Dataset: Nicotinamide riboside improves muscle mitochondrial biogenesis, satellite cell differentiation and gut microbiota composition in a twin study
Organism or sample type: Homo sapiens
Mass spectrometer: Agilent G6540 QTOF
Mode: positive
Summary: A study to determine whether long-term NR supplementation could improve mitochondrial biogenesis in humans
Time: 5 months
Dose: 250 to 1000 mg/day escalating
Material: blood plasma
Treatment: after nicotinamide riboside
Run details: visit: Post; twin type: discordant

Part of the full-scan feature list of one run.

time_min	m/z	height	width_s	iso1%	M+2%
0.92	811.671	4.6e4	5	47	-
0.92	813.684	2.8e4	5	50	11
0.92	228.196	3.2e3	18	-	-
0.92	448.307	3.1e3	3	33	-
0.92	807.633	2.8e3	5	-	-
0.92	805.623	2.5e3	5	-	-
0.93	809.653	8.5e3	5	51	-
0.93	799.669	6.6e3	6	51	26
0.93	129.102	5.3e3	3	-	-
0.93	362.152	4.8e3	4	26	-
0.93	922.010	4.5e3	21	-	-
0.93	797.652	2.7e3	4	71	-
0.93	416.338	2.5e3	5	-	-
0.93	358.261	2.3e3	6	39	-
0.94	288.218	1.0e5	3	16	-
0.94	785.654	2.3e4	6	60	-
0.94	783.636	6.4e3	5	-	-
0.94	414.322	3.4e3	3	26	-
0.94	308.166	3.2e3	3	20	-
0.95	310.202	5.1e4	4	20	-
0.95	759.634	9.0e3	5	-	-
0.95	190.144	3.9e3	3	-	-
0.95	276.198	3.4e3	5	-	-
0.95	663.454	2.6e3	19	-	-
0.96	757.622	1.4e4	5	-	-
0.96	150.058	1.1e4	2	-	-
0.96	86.060	3.9e3	2	-	-
0.96	755.606	2.4e3	5	54	-
0.97	202.181	5.5e3	3	-	-
0.97	116.107	3.4e3	2	-	-
0.97	412.307	2.3e3	4	32	-
0.98	666.334	9.6e3	4	37	20
0.98	103.955	3.3e3	19	-	-
0.99	729.591	5.8e4	5	43	-
0.99	731.605	3.0e4	5	37	11
0.99	146.980	4.9e3	18	-	-
1.00	727.575	9.2e3	5	43	-
1.00	388.306	6.3e3	3	19	-
1.01	343.296	8.4e3	3	23	-
1.01	386.290	7.4e3	4	23	-
1.01	717.590	5.5e3	5	44	-
1.01	144.138	4.6e3	3	-	-
1.01	725.558	4.0e3	6	45	-
1.01	715.576	2.9e3	4	51	-
1.02	703.577	2.6e5	6	38	9
1.04	701.561	1.3e5	6	42	-
1.05	286.202	1.1e5	4	17	-
1.05	61.040	2.5e4	3	-	-
1.05	121.072	4.4e3	2	-	-
1.06	184.073	3.9e3	7	-	-
1.06	180.065	2.3e3	3	-	-
1.07	689.560	2.0e4	6	42	11
1.08	675.545	6.9e4	4	43	9
1.10	673.528	1.9e4	4	43	-
1.10	414.301	5.1e3	4	28	10
1.10	661.528	2.8e3	4	58	16
1.11	432.311	7.1e3	4	29	-
1.12	360.275	7.0e3	3	21	-
1.12	142.122	5.8e3	7	-	-
1.12	220.118	4.5e3	3	18	-
1.13	647.513	9.1e3	4	33	-
1.13	450.321	5.6e3	3	24	7
1.13	358.259	2.7e3	4	26	-
1.14	120.066	3.1e3	4	-	-
1.14	645.496	2.5e3	4	32	-
1.15	139.050	7.8e3	3	5	-
1.15	284.186	2.3e3	5	26	-
1.16	144.982	8.8e3	17	-	-
1.16	508.376	5.5e3	4	29	-
1.17	260.186	2.4e4	3	16	3
1.17	192.160	1.4e4	3	11	-
1.18	482.405	4.2e3	47	-	-
1.19	568.339	1.6e4	4	34	-
1.19	506.360	5.4e3	4	32	-
1.20	570.353	5.0e3	4	30	-
1.20	408.368	2.8e3	155	-	-
1.20	494.360	2.6e3	4	32	-
1.21	544.340	5.3e4	4	30	-
1.22	524.372	2.0e5	4	27	5
1.22	546.354	2.4e4	4	31	12
1.22	1047.731	3.6e3	3	45	16
1.23	1045.718	4.9e3	3	55	-
1.24	522.356	2.4e5	4	27	-
1.24	480.345	5.5e4	4	29	5
1.24	103.955	2.7e3	17	-	-
1.25	542.323	1.4e4	4	29	-
1.25	1043.702	4.3e3	4	53	-
1.26	510.355	1.3e4	4	26	5
1.26	592.470	3.7e3	4	47	-
1.27	1041.684	4.8e3	7	-	-
1.27	118.123	3.9e3	2	-	-
1.28	520.340	3.4e5	4	26	-
1.28	146.980	4.3e3	17	-	-
1.29	1015.672	2.5e4	3	60	-
1.29	552.401	5.1e3	4	24	-
1.30	496.340	9.7e5	4	26	4
1.30	991.673	5.7e4	2	48	15
1.30	332.243	2.4e4	3	19	-
1.30	572.369	7.2e3	4	31	16
1.30	534.295	3.6e3	4	27	-
1.30	478.329	3.1e3	4	22	-
1.31	550.387	1.6e4	4	32	-
1.31	518.323	1.6e4	4	29	-
1.31	1063.672	1.1e4	3	67	-
1.31	564.439	2.5e3	4	-	-
1.32	568.341	1.4e5	4	31	25
1.32	1039.672	1.1e4	6	63	-
1.32	538.388	4.0e3	2	41	-
1.33	494.324	2.3e4	4	31	-
1.33	1019.703	1.2e4	3	45	18
1.33	1087.673	5.7e3	3	56	-
1.33	1111.672	3.7e3	2	58	-
1.33	566.322	3.0e3	3	30	-
1.34	544.341	3.4e5	4	27	-
1.34	482.325	5.6e3	4	21	-
1.34	1091.702	5.5e3	4	54	-
1.34	1089.686	4.4e3	4	59	-
1.34	536.371	3.0e3	5	40	-
1.35	546.356	1.1e5	4	27	14
1.35	1067.705	1.9e4	4	56	-
1.35	289.047	1.2e4	5	10	48
1.36	114.066	2.1e6	3	4	-
1.36	227.126	1.0e6	3	10	1
1.36	524.372	9.5e5	4	27	5
1.36	86.071	1.0e4	4	-	-
1.36	59.060	4.4e3	4	-	-
1.36	172.120	2.2e3	3	-	-
1.38	1045.721	6.0e4	4	50	-
1.38	1065.688	1.1e4	5	57	-
1.38	158.154	7.9e3	3	16	-
1.38	302.197	7.1e3	3	17	-
1.38	158.104	3.9e3	6	-	-
1.39	522.357	1.5e6	4	26	-
1.39	1043.705	7.3e4	3	53	-
1.39	542.325	6.9e4	4	30	-
1.39	246.171	2.4e4	4	15	-
1.39	560.312	2.3e3	3	34	-
1.40	468.309	1.3e4	3	26	5
1.40	1063.673	9.1e3	4	56	-
1.40	585.271	7.6e3	3	41	-
1.40	1031.703	7.2e3	3	45	-
1.40	682.327	2.4e3	3	27	-
1.41	1041.688	1.0e5	2	47	-
1.41	510.357	8.5e4	4	27	5
1.41	1029.690	9.9e3	3	60	-
1.41	280.155	5.6e3	3	-	-
1.41	1061.656	5.4e3	2	70	-
1.41	1104.601	3.0e3	3	65	-
1.41	558.295	2.8e3	3	30	-
1.43	520.341	2.4e6	4	27	-
1.43	1039.673	1.5e5	2	56	-
1.43	509.346	3.6e3	2	-	-
1.43	502.329	3.3e3	4	30	-
1.44	1015.675	3.7e5	3	57	27
1.44	1005.692	7.1e3	4	58	16
1.44	1037.656	6.3e3	4	53	-
1.44	1535.001	3.3e3	2	66	62
1.44	1080.601	2.4e3	4	73	26
1.45	184.074	2.1e4	5	6	-
1.45	1511.003	6.2e3	3	78	46
1.46	496.342	5.9e6	4	26	4
1.46	991.676	7.7e5	4	52	16
1.46	508.375	2.6e4	5	31	-
1.46	478.330	1.0e4	4	30	-
1.46	1487.007	9.6e3	3	81	42
1.46	1003.701	6.0e3	3	60	-
1.46	125.001	4.0e3	5	-	-
1.47	1013.657	1.9e4	4	52	-
1.47	534.296	7.6e3	5	30	14
1.47	554.394	2.6e3	4	33	-
1.47	166.064	2.3e3	5	-	-
1.48	518.325	6.7e4	4	28	-
1.48	989.659	3.6e4	3	51	-
1.49	142.087	2.2e3	5	-	-
1.50	494.326	2.5e5	4	25	-
1.50	508.340	7.0e3	3	-	-
1.50	977.663	6.1e3	4	58	-
1.51	482.326	7.4e4	4	27	4
1.51	202.181	4.3e4	4	13	-
1.51	516.307	3.1e3	4	35	-
1.52	482.359	7.3e4	3	24	5
1.53	319.166	4.1e3	3	27	-
1.53	132.102	3.7e3	5	-	-
1.54	137.046	5.6e4	3	6	-
1.54	266.139	3.3e3	4	-	-
1.54	286.104	2.5e3	3	-	-
1.55	284.295	3.1e3	109	-	-
1.55	250.106	2.8e3	3	18	-
1.56	338.342	5.5e3	104	-	-
1.56	963.643	2.4e3	3	54	-
1.57	468.309	1.3e5	4	22	4
1.57	247.144	5.4e4	3	16	2
1.57	188.071	4.3e3	4	14	-
1.57	490.290	3.6e3	4	32	-
1.59	244.154	4.0e3	3	-	-
1.64	130.109	3.7e4	3	7	-
1.64	76.076	2.4e4	3	4	-
1.64	151.144	2.4e4	2	10	-
1.64	166.073	1.1e4	3	7	-
1.64	257.150	3.2e3	4	-	-
